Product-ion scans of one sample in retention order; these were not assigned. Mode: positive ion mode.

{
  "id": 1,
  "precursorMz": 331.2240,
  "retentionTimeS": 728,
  "ms2": [[107.0575, 5872], [107.0864, 5396], [108.0690, 8092], [123.0733, 7461], [124.0867, 5238], [125.0953, 6980], [133.9901, 7615], [134.0270, 6188], [183.0836, 7299], [191.0622, 5396], [191.1668, 6188], [211.1064, 4761], [221.1155, 8092], [229.0432, 7299], [229.1155, 4761], [230.1138, 6346], [233.9369, 6346], [240.2747, 6346], [257.1184, 5872], [268.2666, 4919], [272.0943, 6030], [273.1755, 5238], [274.2457, 7461], [275.1265, 5396], [275.1595, 6823], [288.2675, 5711], [302.2926, 6030], [305.1787, 8407], [313.2529, 5238], [314.2718, 9999], [315.1793, 7299], [316.2972, 4284], [317.3100, 7299], [323.2299, 6030], [329.1829, 5872], [329.3044, 9838]]
}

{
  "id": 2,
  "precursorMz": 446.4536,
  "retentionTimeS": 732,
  "ms2": [[95.0848, 6406], [118.0774, 6564], [121.0634, 7499], [131.0003, 6877], [137.0581, 7658], [148.1193, 6251], [158.9574, 8283], [174.9459, 7345], [176.0665, 6877], [178.9848, 9999], [188.9770, 9999], [193.0804, 6564], [208.0980, 6564], [220.1369, 6406], [221.1036, 6719], [238.1076, 6251], [265.0981, 7032], [271.1364, 6719], [291.2251, 7658], [313.3232, 7032], [338.1885, 6564], [339.3738, 7499], [345.0050, 7032], [350.8038, 6406], [357.2222, 6406], [359.2637, 8747], [364.0525, 7186], [379.1825, 7345], [385.3094, 7499], [389.3401, 7032], [414.3092, 6719], [426.2070, 9219], [431.2815, 8593], [443.3002, 7186], [444.3249, 9535], [444.3663, 8747]]
}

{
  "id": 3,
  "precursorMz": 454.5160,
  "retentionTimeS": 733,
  "ms2": [[109.0965, 713], [170.1562, 786], [175.9635, 896], [180.0743, 804], [187.0285, 859], [189.9907, 749], [194.0866, 823], [212.2403, 804], [214.2470, 786], [221.1066, 804], [226.2527, 2322], [226.9454, 768], [227.2724, 859], [228.2328, 1774], [229.8360, 713], [230.2370, 841], [235.1286, 896], [252.9607, 804], [254.2806, 1407], [256.2592, 695], [275.8697, 969], [279.1589, 896], [283.7636, 749], [303.1202, 749], [316.1835, 896], [317.0937, 713], [321.1613, 731], [356.3202, 749], [357.2338, 841], [387.2575, 804], [424.2574, 1371], [434.5187, 749], [437.4874, 749], [439.2989, 896], [452.2924, 713], [452.4807, 9999]]
}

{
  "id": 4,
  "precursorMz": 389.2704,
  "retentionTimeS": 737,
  "ms2": [[50.0262, 4413], [107.0679, 4413], [110.0980, 4509], [137.0534, 4117], [149.0220, 3824], [149.0438, 4706], [151.1482, 4022], [162.1346, 6080], [165.1287, 4608], [181.0829, 3824], [187.1376, 3727], [189.1250, 4805], [193.0816, 4216], [219.0989, 5391], [220.1017, 4022], [221.8533, 3923], [235.1284, 5098], [261.1633, 5589], [278.1426, 4315], [298.8079, 4117], [307.1885, 3923], [307.3525, 4315], [319.2136, 4509], [320.2207, 4706], [321.1296, 3923], [323.1516, 4216], [331.1853, 5197], [332.1148, 4805], [333.1924, 4509], [335.1978, 4805], [341.1874, 4904], [346.3080, 4509], [363.7568, 5296], [387.2133, 9999], [387.2483, 6472], [387.2947, 3824]]
}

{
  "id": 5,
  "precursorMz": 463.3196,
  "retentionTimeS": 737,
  "ms2": [[137.1303, 3926], [158.9657, 4672], [165.0827, 8412], [174.1362, 4206], [181.0856, 4861], [194.0508, 4113], [202.0417, 3926], [209.0699, 4861], [210.1505, 4954], [223.0972, 3926], [233.1098, 4299], [237.1061, 6169], [249.1326, 3926], [265.1010, 4113], [277.0880, 5327], [287.1469, 7287], [291.1575, 3926], [309.1522, 4206], [311.0870, 4485], [313.1933, 3926], [349.1929, 4206], [365.2502, 4579], [369.1558, 3926], [373.2436, 3926], [377.2959, 4299], [387.2424, 4113], [389.2032, 5983], [403.3515, 5234], [412.2704, 4485], [419.2711, 4299], [427.2108, 4392], [443.3536, 6728], [460.2930, 4485], [461.2707, 9999], [461.3426, 8129], [461.4123, 6638]]
}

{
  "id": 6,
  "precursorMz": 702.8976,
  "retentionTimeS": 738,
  "ms2": [[90.9806, 775], [153.0971, 699], [158.9645, 1079], [164.1223, 760], [208.1295, 699], [226.9497, 9999], [237.1502, 806], [247.2070, 684], [263.0467, 669], [264.1519, 1018], [279.1644, 699], [294.9317, 927], [311.1320, 745], [313.2949, 821], [317.2885, 714], [349.2248, 745], [358.9624, 669], [360.9941, 699], [362.9273, 3237], [363.9238, 973], [379.2540, 699], [403.3201, 1155], [430.9026, 1885], [450.4781, 699], [498.3007, 729], [498.9896, 669], [505.3365, 669], [583.8908, 851], [641.5779, 745], [684.6458, 669], [699.5104, 790], [699.5447, 745], [699.6269, 760], [700.4679, 866], [700.5132, 851], [700.6146, 1200]]
}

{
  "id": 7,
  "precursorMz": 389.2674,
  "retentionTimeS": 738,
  "ms2": [[93.0655, 1932], [106.0639, 2416], [107.0842, 2029], [131.9634, 2464], [143.0474, 1932], [148.1119, 1788], [191.1025, 1932], [192.0731, 2126], [205.1169, 2174], [209.0811, 2029], [229.1093, 2512], [236.0480, 1884], [237.1471, 2270], [245.1770, 1980], [249.1259, 2029], [267.1526, 2656], [273.1523, 2512], [286.2570, 2367], [287.1498, 2319], [288.2639, 2126], [301.2102, 2078], [302.3097, 1884], [315.1182, 2367], [319.2115, 2029], [319.2699, 1788], [323.2619, 2560], [331.2081, 2174], [332.1988, 2367], [333.1742, 1788], [333.2033, 2752], [355.3139, 1932], [358.3292, 1932], [373.3314, 1932], [374.8096, 2656], [387.2393, 9999], [387.2845, 3671]]
}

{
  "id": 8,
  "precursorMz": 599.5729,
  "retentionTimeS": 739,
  "ms2": [[95.8588, 4766], [119.0917, 4766], [124.1177, 4859], [150.0927, 5515], [153.0897, 5140], [158.9633, 4766], [163.1457, 4299], [175.0011, 5048], [179.0661, 5700], [185.1414, 4581], [226.9450, 8598], [254.2837, 7946], [282.2749, 4581], [286.3341, 4673], [292.7929, 4581], [323.3478, 4392], [334.2978, 4299], [337.1533, 4299], [337.2958, 4859], [347.8054, 6356], [364.9301, 4299], [447.2354, 4484], [464.5180, 6074], [492.5453, 9999], [493.5487, 4951], [533.3427, 4206], [545.3468, 4484], [554.0405, 4766], [554.8559, 4581], [580.5391, 6260], [582.5665, 4299], [596.3713, 6823], [596.4478, 4299], [597.3741, 6167], [597.4412, 8035], [597.4805, 8598]]
}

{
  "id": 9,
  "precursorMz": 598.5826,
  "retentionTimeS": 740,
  "ms2": [[153.1634, 3233], [191.0977, 2754], [197.1512, 3113], [226.9517, 9999], [227.9507, 2993], [232.1286, 3055], [259.1229, 2694], [289.1733, 3113], [293.1026, 3233], [301.1823, 2935], [371.3109, 2754], [402.0084, 2694], [422.3035, 2815], [431.9040, 2935], [445.3638, 2754], [459.6571, 2815], [528.4214, 2935], [533.3375, 4789], [541.5045, 3174], [578.6050, 3353], [595.3854, 8743], [595.5197, 3294], [596.0438, 2874], [596.6252, 6705], [596.8751, 3113]]
}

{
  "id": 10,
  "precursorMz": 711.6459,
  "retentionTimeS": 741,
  "ms2": [[120.9935, 4249], [158.9648, 3748], [162.0206, 3665], [165.0904, 4496], [188.0536, 4249], [221.1542, 3665], [226.9481, 9999], [226.9842, 4581], [268.2897, 5000], [273.0245, 4331], [290.1565, 4082], [307.0107, 4164], [321.2402, 4082], [322.1577, 4082], [363.2408, 3832], [368.8767, 5499], [368.9073, 3665], [426.3925, 3915], [431.2726, 3665], [437.2536, 4164], [443.2883, 4416], [452.4750, 5998], [457.1783, 3665], [469.2453, 3665], [475.2271, 4331], [566.8848, 3748], [567.3602, 4082], [585.3260, 3748], [587.3068, 3915], [632.6016, 3583], [632.8719, 3915], [641.5085, 5080], [655.6100, 4830], [663.4520, 5164], [708.0873, 3997], [708.5801, 5579]]
}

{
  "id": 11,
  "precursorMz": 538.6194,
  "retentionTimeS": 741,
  "ms2": [[123.1199, 3142], [132.9876, 4858], [145.0159, 3072], [167.0757, 3072], [177.1009, 4143], [179.1143, 2928], [215.1453, 3215], [221.1365, 3357], [226.9457, 2928], [235.1381, 2928], [251.1220, 4286], [253.1384, 3500], [256.2597, 8215], [258.2721, 3357], [266.9775, 3571], [284.2943, 6431], [293.1309, 3644], [298.3092, 3644], [299.1865, 3357], [305.7391, 3430], [331.2356, 3357], [337.0553, 3072], [337.7133, 3357], [353.1381, 3001], [366.0457, 3858], [449.2792, 3142], [465.3214, 3858], [470.3626, 3001], [492.5545, 7000], [495.2463, 4642], [496.2638, 4427], [535.2418, 3142], [535.3563, 3714], [536.3179, 6073], [536.5758, 9999], [536.6136, 8356]]
}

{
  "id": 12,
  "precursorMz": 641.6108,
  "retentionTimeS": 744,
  "ms2": [[122.0944, 3591], [123.0359, 3169], [158.9570, 5211], [197.1293, 4860], [216.9300, 4648], [226.1457, 3027], [226.9567, 4296], [235.1136, 3169], [292.1159, 3097], [301.0345, 3309], [315.2006, 4084], [317.2960, 3169], [320.1814, 3097], [333.2873, 3027], [341.1491, 3027], [349.1992, 5351], [350.2288, 3027], [369.9093, 3379], [372.2481, 3027], [379.9215, 3379], [381.2173, 3733], [389.2737, 3169], [389.3640, 3451], [390.1145, 3521], [439.1449, 3169], [457.3908, 3169], [469.3399, 3097], [485.3859, 4224], [510.5586, 3451], [553.4744, 3097], [582.4160, 3661], [610.4072, 4224], [627.5702, 3451], [638.3868, 3661], [639.3851, 6546], [639.5624, 9999]]
}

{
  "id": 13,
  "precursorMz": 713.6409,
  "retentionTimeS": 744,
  "ms2": [[123.0415, 2965], [136.0903, 3723], [139.0739, 3104], [153.0874, 3655], [155.0664, 3584], [159.9648, 3655], [165.1696, 3308], [193.0788, 3172], [223.1209, 2965], [226.9487, 9999], [235.1287, 2896], [239.0916, 3516], [242.9186, 5929], [331.3027, 3033], [334.2764, 2965], [342.2234, 2896], [351.1993, 3033], [396.3228, 3240], [397.2268, 3584], [427.2907, 3379], [434.3780, 2965], [487.3963, 3104], [499.4528, 2965], [501.4609, 4067], [515.9109, 3379], [533.3291, 3104], [627.5801, 3033], [653.5724, 2965], [655.5925, 3723], [709.4700, 3033], [709.6157, 4343], [711.3267, 3999], [711.4260, 7168], [711.5225, 3516], [711.5605, 6827], [711.6160, 7998]]
}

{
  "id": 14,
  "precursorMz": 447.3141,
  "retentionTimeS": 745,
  "ms2": [[107.0080, 3196], [121.0918, 2485], [123.1240, 4024], [129.0529, 2604], [140.0401, 2662], [149.1043, 2604], [155.0686, 2840], [155.0934, 2543], [158.9651, 2781], [193.0757, 2958], [233.1580, 2604], [235.1132, 2662], [235.1368, 3077], [247.0974, 2900], [251.0900, 2723], [251.1278, 3077], [260.1686, 2485], [263.1209, 2604], [276.1638, 2781], [277.1756, 3255], [291.2385, 3017], [302.1712, 2604], [317.1998, 4320], [320.2344, 2781], [323.2833, 2604], [342.2928, 2662], [375.2219, 2543], [377.2466, 2604], [383.2530, 2543], [388.2175, 3077], [389.2238, 3847], [389.3175, 3847], [391.2101, 3136], [445.2704, 9999], [445.3210, 3077], [445.3444, 8106]]
}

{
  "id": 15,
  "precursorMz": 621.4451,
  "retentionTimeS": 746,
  "ms2": [[98.0676, 2441], [163.0784, 2301], [189.0508, 2676], [199.1210, 2347], [209.1213, 2722], [216.9181, 1971], [226.9501, 3144], [250.9891, 2394], [275.1262, 2253], [293.1369, 1971], [333.1633, 2956], [345.2673, 2113], [353.0476, 1971], [353.1261, 2207], [355.1900, 2019], [365.3446, 2488], [381.1440, 1971], [417.1538, 2019], [419.2174, 1971], [419.2540, 2113], [433.3947, 1971], [443.7694, 2301], [473.3665, 2019], [508.6527, 2159], [520.5757, 5444], [521.5747, 2113], [532.4788, 2019], [551.2984, 1971], [555.3669, 1971], [585.3826, 2113], [605.6457, 1971], [613.3505, 2113], [618.4568, 2488], [619.3058, 2019], [619.4048, 9999], [619.4738, 2065]]
}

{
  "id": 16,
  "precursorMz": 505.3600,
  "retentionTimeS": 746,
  "ms2": [[111.1235, 3220], [123.0357, 5000], [123.0776, 3150], [137.1323, 3974], [147.0070, 3220], [173.0685, 3356], [179.0820, 3563], [181.0852, 3150], [191.1035, 3495], [208.0778, 4110], [216.9247, 3288], [225.0901, 3835], [235.1285, 4864], [243.9413, 3699], [262.1468, 3150], [263.1674, 3220], [284.2968, 3495], [293.2051, 3082], [343.2583, 3220], [345.2821, 3495], [373.7726, 3220], [385.2466, 4042], [393.2258, 3563], [414.2441, 3220], [415.3062, 3150], [430.4372, 3563], [445.2647, 3150], [457.4000, 3220], [461.3318, 3288], [471.3637, 4317], [485.3545, 3220], [485.3877, 3495], [503.2927, 7326], [503.3267, 9999], [503.4044, 6300], [503.4529, 3563]]
}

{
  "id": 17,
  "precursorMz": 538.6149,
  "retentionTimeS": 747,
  "ms2": [[123.0424, 4768], [123.0812, 3925], [150.0675, 3832], [186.1875, 4019], [256.2614, 8878], [269.0359, 3925], [269.2972, 4768], [283.3040, 4768], [284.2974, 4112], [291.2010, 4112], [296.3292, 3925], [303.0783, 4112], [319.2236, 4112], [321.1219, 4394], [323.1187, 3925], [326.1994, 3925], [339.1737, 5235], [341.8659, 4019], [359.2228, 4768], [401.2992, 4675], [404.3071, 4112], [424.4489, 4394], [467.2812, 4112], [471.4380, 4019], [480.3608, 4301], [482.5296, 4019], [492.5521, 6356], [520.5786, 4208], [520.6101, 5235], [521.5886, 5328], [535.3545, 6916], [535.3846, 5048], [536.3124, 9999], [536.3503, 4955], [536.4650, 5515], [536.5773, 8789]]
}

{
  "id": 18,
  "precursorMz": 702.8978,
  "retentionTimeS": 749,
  "ms2": [[124.0811, 1016], [157.0942, 1148], [158.9675, 1611], [195.7639, 1346], [204.1194, 949], [226.9513, 5009], [293.1669, 971], [294.9375, 949], [344.0732, 1081], [349.1945, 1081], [349.2391, 1148], [353.1294, 1170], [362.9268, 6689], [363.9334, 1081], [364.9220, 1016], [417.2796, 994], [430.9106, 9999], [431.9218, 1611], [434.9260, 1081], [443.1239, 927], [474.9529, 1258], [498.9003, 3488], [524.3671, 971], [566.2460, 1016], [643.5784, 971], [655.8082, 994], [671.6528, 927], [699.4736, 1081], [699.5665, 1258], [699.6090, 2229], [699.6443, 2031], [700.4981, 949], [700.5372, 1832], [700.6055, 1192], [700.6666, 1788], [701.0107, 1126]]
}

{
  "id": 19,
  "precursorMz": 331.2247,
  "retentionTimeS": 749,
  "ms2": [[107.0667, 6079], [110.0967, 7255], [120.0876, 8039], [123.0810, 8039], [123.1141, 6471], [135.1156, 9999], [147.1170, 8623], [150.0867, 5883], [150.9830, 7451], [164.1467, 6863], [165.1402, 8231], [166.1495, 5883], [215.0712, 7451], [218.1735, 9607], [220.1004, 7451], [221.1854, 5295], [223.1672, 8823], [230.1912, 5883], [231.1283, 7059], [240.2644, 6275], [252.7667, 4707], [261.1544, 5295], [263.1234, 6471], [270.9225, 6863], [275.1618, 6863], [276.2557, 5295], [283.2097, 6275], [302.2866, 6079], [303.1297, 7647], [305.0526, 9607], [316.3060, 6471], [316.3809, 3334], [328.2763, 6079], [329.1857, 3530]]
}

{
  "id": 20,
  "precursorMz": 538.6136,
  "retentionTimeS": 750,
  "ms2": [[123.0447, 4817], [128.9524, 4274], [132.9909, 3909], [149.1275, 3999], [159.1214, 4274], [174.1611, 5725], [181.0809, 3909], [207.0961, 5182], [254.2813, 6911], [255.2759, 4091], [256.2597, 7183], [267.1279, 3817], [268.2957, 5000], [282.3160, 7090], [284.3005, 9999], [286.3300, 4453], [300.1396, 4817], [300.2465, 3999], [313.1076, 4363], [321.1462, 5364], [354.2636, 3999], [372.8119, 3909], [380.2116, 4728], [464.5179, 4453], [472.3106, 4635], [492.5608, 7906], [493.5549, 5546], [495.2661, 7634], [496.2502, 9907], [497.2864, 4091], [535.3503, 8455], [535.3904, 6275], [536.3391, 5182], [536.3497, 4635], [536.5869, 6546], [536.7130, 3999]]
}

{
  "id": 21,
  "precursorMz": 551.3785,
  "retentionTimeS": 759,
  "ms2": [[109.1248, 3284], [123.0425, 3284], [153.1244, 3135], [154.0618, 3508], [165.1108, 3881], [191.1752, 3358], [193.0567, 3508], [193.0816, 3284], [213.0109, 3210], [251.1283, 3135], [254.2808, 9999], [259.0243, 3284], [265.1431, 3508], [275.1630, 3210], [282.3141, 7984], [288.2069, 3434], [296.3458, 3730], [305.7842, 4254], [364.2466, 3358], [382.3618, 3508], [404.3634, 3284], [417.3171, 3358], [419.2751, 3807], [458.2981, 4627], [461.2728, 3508], [464.5250, 8286], [489.3582, 3210], [493.5500, 3210], [503.2678, 3508], [507.5518, 3881], [514.2848, 3508], [548.3663, 3508], [548.4663, 6419], [549.3229, 5446], [549.3671, 3730], [549.5706, 4254]]
}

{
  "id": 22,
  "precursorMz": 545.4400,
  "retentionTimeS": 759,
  "ms2": [[135.0036, 3175], [135.1215, 2906], [150.9965, 2906], [168.0650, 3175], [193.1479, 3042], [215.0200, 3042], [217.7722, 3853], [221.1098, 3042], [254.2987, 3581], [270.0497, 3446], [294.1709, 3110], [311.0974, 3378], [317.1685, 3378], [348.2626, 2974], [357.3132, 2974], [375.3421, 3042], [377.2108, 3110], [390.3112, 3042], [436.0889, 3514], [437.2950, 3446], [445.3145, 3243], [453.8859, 3175], [455.4265, 3042], [461.3754, 3243], [475.2482, 3378], [483.3491, 5813], [485.3510, 4392], [488.3109, 3110], [527.4324, 3042], [527.4716, 2974], [542.4187, 4392], [543.2947, 3649], [543.3269, 8242], [543.3943, 7773], [543.4359, 9999], [543.5601, 3717]]
}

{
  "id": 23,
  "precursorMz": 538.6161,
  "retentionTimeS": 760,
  "ms2": [[134.9991, 2966], [138.0597, 2902], [189.0870, 3418], [195.1033, 2902], [195.1867, 3096], [205.1888, 3032], [220.0607, 2966], [226.9478, 3418], [254.2754, 3741], [256.2583, 9999], [257.2670, 3869], [263.1218, 3032], [268.9947, 3160], [270.3123, 3224], [279.1995, 2966], [282.3136, 5419], [283.3132, 2902], [284.2863, 7676], [284.3143, 5030], [286.3001, 5287], [287.3193, 2966], [324.3625, 3805], [331.1837, 3677], [468.2805, 2966], [469.3515, 3288], [478.2698, 2902], [495.2656, 3677], [495.3299, 3224], [497.2872, 3611], [520.0930, 2966], [520.5873, 6192], [535.2979, 3677], [535.3297, 3546], [535.7695, 3354], [536.5872, 3546], [536.6186, 4191]]
}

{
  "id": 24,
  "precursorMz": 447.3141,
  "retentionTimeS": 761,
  "ms2": [[103.9525, 2921], [106.9488, 6336], [107.0373, 2921], [108.9568, 2671], [157.1233, 2610], [175.0307, 2796], [177.0880, 2857], [181.0405, 2796], [191.0711, 2671], [195.1090, 3293], [204.0189, 2733], [209.1078, 2857], [213.0898, 3168], [219.1318, 2733], [221.0778, 2796], [221.1133, 2857], [223.0947, 2610], [261.1402, 2671], [273.1139, 2857], [277.1435, 3107], [279.1575, 2733], [293.1586, 2671], [306.2411, 2671], [309.1808, 2921], [374.3065, 3043], [375.2852, 3168], [377.2263, 3727], [387.2301, 2857], [387.3206, 6275], [389.2228, 5094], [432.4358, 2671], [445.2377, 5280], [445.2758, 5094], [445.3225, 9999], [445.3656, 6898], [445.7736, 2733]]
}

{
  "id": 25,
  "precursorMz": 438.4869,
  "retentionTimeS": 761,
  "ms2": [[60.9939, 4529], [93.0755, 4273], [112.1081, 3333], [123.0428, 3418], [163.1427, 3589], [167.0658, 3846], [168.1764, 4615], [182.1536, 3248], [186.1858, 9999], [187.1925, 4615], [189.0461, 3589], [195.1063, 3418], [209.0751, 5042], [214.2194, 4273], [252.1266, 4017], [253.1389, 3248], [256.1180, 3675], [261.1563, 3333], [271.1800, 3504], [287.1375, 3418], [301.1354, 3504], [301.2114, 3675], [322.2441, 3846], [327.2332, 3760], [328.1376, 3248], [331.7203, 4786], [352.1783, 3846], [353.2024, 3675], [359.1826, 4359], [368.1210, 3589], [368.2164, 4529], [371.1548, 3333], [383.2000, 4273], [403.1685, 3675], [418.2009, 3846], [436.2453, 5470]]
}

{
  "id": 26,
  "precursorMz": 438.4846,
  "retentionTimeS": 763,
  "ms2": [[109.0339, 4697], [111.1201, 4819], [123.0366, 4575], [138.0906, 4819], [186.1812, 9999], [187.1903, 5904], [191.0689, 5420], [193.0162, 4575], [193.0852, 5420], [195.1179, 5180], [200.2119, 4697], [211.0930, 5180], [214.2101, 4936], [219.1442, 4575], [221.1139, 5058], [221.1465, 5180], [238.0937, 4936], [242.2517, 5660], [250.1874, 5298], [265.2190, 5420], [275.1248, 6866], [277.1903, 6143], [289.1282, 4697], [303.1221, 5420], [308.1362, 5904], [348.2422, 6984], [350.2210, 4697], [351.2237, 4936], [371.1489, 5904], [373.1532, 4819], [375.2424, 4575], [378.2572, 5180], [384.2148, 4575], [422.1514, 5058], [436.0828, 6261], [436.2727, 4819]]
}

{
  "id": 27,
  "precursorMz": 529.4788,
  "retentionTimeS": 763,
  "ms2": [[141.0510, 3548], [165.0835, 3709], [182.9582, 3952], [193.0811, 4758], [258.2766, 3952], [259.1313, 5163], [263.1066, 4598], [278.1772, 3548], [279.1942, 3872], [293.1288, 3709], [303.1533, 3872], [317.2089, 3952], [349.2160, 3548], [362.2115, 3628], [364.2979, 3628], [373.2878, 3709], [375.1976, 3548], [396.1784, 3548], [424.4611, 4033], [429.3177, 3952], [441.1433, 3792], [443.3450, 4678], [461.2410, 3792], [461.3484, 4033], [464.3134, 4598], [471.3751, 3792], [472.2230, 3792], [473.3742, 3628], [483.2860, 4274], [489.2815, 4354], [526.5595, 5645], [526.6100, 6213], [527.2891, 7177], [527.3181, 6614], [527.3644, 9999], [527.4433, 4839]]
}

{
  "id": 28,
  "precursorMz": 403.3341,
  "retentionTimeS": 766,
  "ms2": [[98.0326, 4346], [123.0770, 4890], [125.0959, 5434], [133.9861, 4673], [145.0763, 4346], [147.1212, 5324], [161.0561, 4673], [177.1227, 5975], [193.0822, 6194], [198.9928, 4780], [203.1019, 4890], [205.1179, 5324], [232.0937, 4563], [249.1429, 5107], [249.1774, 5000], [263.1223, 4890], [267.1312, 4346], [269.0932, 4239], [291.1042, 4456], [300.1729, 4239], [302.1902, 5107], [306.8304, 5107], [315.2372, 5868], [317.1732, 7823], [317.2405, 6628], [319.2324, 5324], [345.1804, 4780], [345.2284, 4456], [347.1356, 4456], [356.2993, 4673], [359.2320, 5107], [371.3669, 5975], [389.1849, 5217], [401.2220, 4780], [401.2616, 9999], [403.3296, 7063]]
}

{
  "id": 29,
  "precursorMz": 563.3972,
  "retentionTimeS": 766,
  "ms2": [[90.9810, 1160], [113.1347, 1237], [148.0328, 1185], [151.1536, 1262], [158.9621, 5926], [195.0564, 1211], [221.1165, 1211], [223.0474, 1211], [226.9487, 9999], [253.1171, 1495], [254.1377, 1211], [254.2805, 2035], [256.2617, 1469], [281.1424, 1339], [282.1578, 1185], [282.3186, 1778], [284.2945, 2035], [285.2757, 1185], [285.3015, 1907], [289.1074, 1160], [317.3043, 1262], [321.2002, 1804], [326.3292, 1160], [351.2193, 1288], [355.1206, 1211], [408.3168, 1160], [421.2418, 1160], [429.2593, 1211], [457.4096, 1211], [510.1289, 1339], [549.3262, 1778], [560.4109, 1521], [560.4555, 1778], [561.3218, 2371], [561.4360, 2241], [561.6183, 1339]]
}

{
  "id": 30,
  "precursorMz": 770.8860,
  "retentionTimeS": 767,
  "ms2": [[154.9032, 631], [158.9619, 947], [183.0787, 833], [185.7872, 669], [226.9488, 9999], [227.9522, 1187], [251.0909, 682], [257.0584, 934], [270.3087, 695], [277.1912, 657], [294.9368, 1528], [318.9297, 682], [362.8128, 644], [362.9252, 7372], [363.9360, 1023], [387.2822, 631], [418.3066, 745], [420.8778, 619], [430.9149, 3193], [434.9474, 631], [487.9600, 669], [498.8973, 757], [501.2882, 783], [502.4118, 757], [522.5967, 757], [572.8596, 631], [600.4767, 657], [710.6224, 695], [767.4770, 682], [767.5667, 745], [767.6780, 1642], [768.5306, 972], [768.6001, 644], [768.6603, 833], [768.7391, 859], [768.7879, 821]]
}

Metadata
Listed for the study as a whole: Acropora, Porites
Acquired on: maXis
Method: maXis qTOF positive mode
Transect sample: D
Extract: 70% methanol
Material: coral or algae tissue disc
Setting: Starbuck island
Title: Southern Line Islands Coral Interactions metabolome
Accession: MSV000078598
